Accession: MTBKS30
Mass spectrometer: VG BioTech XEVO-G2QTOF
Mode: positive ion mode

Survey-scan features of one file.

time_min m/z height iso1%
9.19 527.198 1.6e2 -
9.19 149.931 1.4e2 -
9.19 128.107 1.2e2 -
9.20 131.533 2.3e2 -
9.20 284.912 1.5e2 -
9.20 227.201 1.2e2 -
9.20 158.963 2.0e2 -
9.20 153.130 1.1e2 -
9.21 156.995 1.2e2 -
9.21 223.986 1.2e2 -
9.21 224.161 2.5e2 -
9.22 148.063 2.4e2 -
9.22 91.501 1.6e2 -
9.23 186.981 3.4e2 -
9.23 140.991 1.7e2 -
9.23 255.229 1.2e2 -
9.26 311.256 3.0e2 -
9.26 94.544 1.2e2 -
9.26 281.248 2.8e2 -
9.26 91.506 1.7e2 -
9.26 182.961 1.2e2 -
9.27 297.240 1.2e2 -
9.27 174.958 1.2e2 -
9.27 130.049 2.8e2 -
9.28 140.997 1.6e2 -
9.28 251.141 1.5e2 -
9.28 115.964 1.2e2 -
9.28 90.505 4.8e2 -
9.28 143.958 1.1e2 -
9.29 148.062 2.3e2 -
9.29 224.157 1.2e2 -
9.29 141.984 2.2e2 -
9.29 241.217 1.6e2 -
9.29 223.987 2.5e2 -
9.29 190.956 1.4e2 -
9.30 224.164 1.8e2 -
9.30 149.929 1.7e2 -
9.30 147.932 1.6e2 -
9.30 165.983 1.5e2 -
9.30 195.994 1.4e2 -
9.31 176.093 1.1e2 -
9.31 112.517 3.1e2 -
9.31 520.343 2.9e2 -
9.31 90.501 1.6e2 -
9.31 188.954 1.2e2 -
9.32 130.047 2.3e2 -
9.32 255.236 1.9e2 -
9.32 648.215 2.6e2 -
9.32 101.071 1.2e2 -
9.32 153.129 1.1e2 -
9.33 158.960 2.3e2 -
9.33 520.335 1.6e2 -
9.33 520.358 1.1e2 -
9.33 279.236 1.6e2 -
9.33 335.195 1.4e2 -
9.34 449.114 1.5e2 -
9.34 131.531 1.4e2 -
9.34 267.175 1.3e2 -
9.34 326.379 2.2e2 -
9.35 648.221 2.1e2 -
9.35 251.135 1.6e2 -
9.35 132.529 1.3e2 -
9.35 110.016 1.1e2 -
9.35 131.535 1.4e2 -
9.36 281.250 1.8e2 -
9.36 102.033 1.3e2 -
9.36 182.989 1.1e2 -
9.37 156.991 2.0e2 -
9.37 158.963 1.4e2 -
9.37 186.954 1.1e2 -
9.37 284.911 1.4e2 -
9.37 295.226 1.2e2 -
9.37 126.972 1.1e2 -
9.38 353.198 1.3e2 -
9.38 147.932 1.2e2 -
9.38 251.138 1.7e2 -
9.38 381.071 1.4e2 -
9.38 149.930 1.2e2 -
9.39 355.108 1.2e2 -
9.39 223.989 2.3e2 -
9.39 112.516 1.6e2 -
9.40 130.049 3.4e2 -
9.40 165.982 1.1e2 -
9.41 128.104 1.3e2 -
9.41 91.504 2.5e2 -
9.41 110.021 2.3e2 -
9.43 313.273 1.7e2 -
9.44 255.234 2.0e2 -
9.44 281.248 1.7e2 -
9.44 114.017 1.5e2 -
9.44 132.529 1.1e2 -
9.45 139.987 3.7e2 -
9.45 158.958 1.3e2 -
9.45 141.980 2.2e2 -
9.45 279.232 2.0e2 -
9.45 355.101 1.3e2 -
9.45 113.013 3.1e2 -
9.45 131.534 2.0e2 -
9.45 311.252 1.6e2 -
9.45 149.924 1.2e2 -
9.46 101.071 1.5e2 -
9.46 140.999 1.1e2 -
9.47 648.209 2.3e2 -
9.47 163.036 2.1e2 -
9.47 127.040 1.2e2 -
9.47 91.503 2.6e2 -
9.47 188.958 1.1e2 -
9.47 190.957 1.7e2 -
9.47 381.084 1.5e2 -
9.47 297.246 1.1e2 -
9.48 284.910 1.5e2 -
9.49 91.507 2.2e2 -
9.49 223.988 2.2e2 -
9.49 251.135 1.8e2 -
9.49 158.962 2.0e2 -
9.49 251.140 1.7e2 -
9.49 153.126 1.3e2 -
9.49 130.047 2.4e2 -
9.49 255.236 2.3e2 -
9.49 140.995 2.0e2 -
9.49 102.033 1.4e2 -
9.49 297.236 1.4e2 -
9.49 311.268 1.2e2 -
9.50 188.961 1.3e2 -
9.51 148.061 2.8e2 -
9.51 142.122 4.5e2 17
9.51 139.985 3.9e2 -
9.51 255.231 3.0e2 -
9.51 110.019 2.5e2 -
9.52 147.931 1.9e2 -
9.52 90.508 4.2e2 -
9.52 94.046 1.9e2 -
9.52 101.070 1.8e2 -
9.53 186.981 2.8e2 -
9.53 190.960 1.8e2 -
9.53 648.210 3.5e2 -
9.53 224.163 2.3e2 -
9.53 311.250 1.5e2 -
9.54 449.099 1.2e2 -
9.54 279.230 3.0e2 -
9.54 158.960 2.1e2 -
9.55 113.016 3.3e2 -
9.55 131.533 2.6e2 -
9.55 130.050 2.9e2 -
9.55 149.930 1.6e2 -
9.56 648.197 1.7e2 -
9.56 223.986 1.9e2 -
9.57 186.980 2.8e2 -
9.57 102.034 1.2e2 -
9.57 101.070 1.1e2 -
9.57 279.225 1.9e2 -
9.57 381.085 2.0e2 -
9.57 99.081 1.8e2 -
9.57 297.245 1.2e2 -
9.57 190.956 1.2e2 -
9.58 342.296 1.3e2 -
9.58 141.982 1.9e2 -
9.58 156.987 1.4e2 -
9.58 174.957 1.1e2 -
9.61 148.061 2.1e2 -
9.61 281.263 1.2e2 -
9.61 114.017 1.1e2 -
9.61 190.963 1.1e2 -
9.61 251.142 1.5e2 -
9.62 255.233 2.8e2 -
9.62 283.263 1.3e2 -
9.62 449.117 1.1e2 -
9.62 279.241 1.1e2 -
9.62 284.917 1.1e2 -
9.62 141.986 1.1e2 -
9.63 141.978 1.9e2 -
9.64 112.519 3.0e2 -
9.64 156.993 1.6e2 -
9.64 195.995 1.4e2 -
9.64 186.982 2.1e2 -
9.64 151.030 1.8e2 -
9.64 255.239 1.8e2 -
9.65 186.980 3.0e2 -
9.65 223.989 1.8e2 -
9.65 132.533 1.6e2 -
9.65 158.959 1.4e2 -
9.66 279.235 2.1e2 -
9.67 224.169 1.6e2 -
9.67 223.994 1.6e2 -
9.67 182.964 1.6e2 -
9.67 163.038 3.4e2 -
9.68 142.122 4.9e2 -
9.68 131.532 3.2e2 -
9.68 182.961 1.7e2 -
9.68 153.126 1.5e2 -
9.68 195.995 1.5e2 -
9.68 143.956 1.3e2 -
9.68 160.984 1.2e2 -
9.68 281.244 1.2e2 -
9.69 354.412 2.1e2 -
9.69 224.166 2.6e2 -
9.69 648.234 1.2e2 -
9.69 102.032 1.1e2 -
9.70 132.531 1.2e2 -
9.70 269.215 1.1e2 -
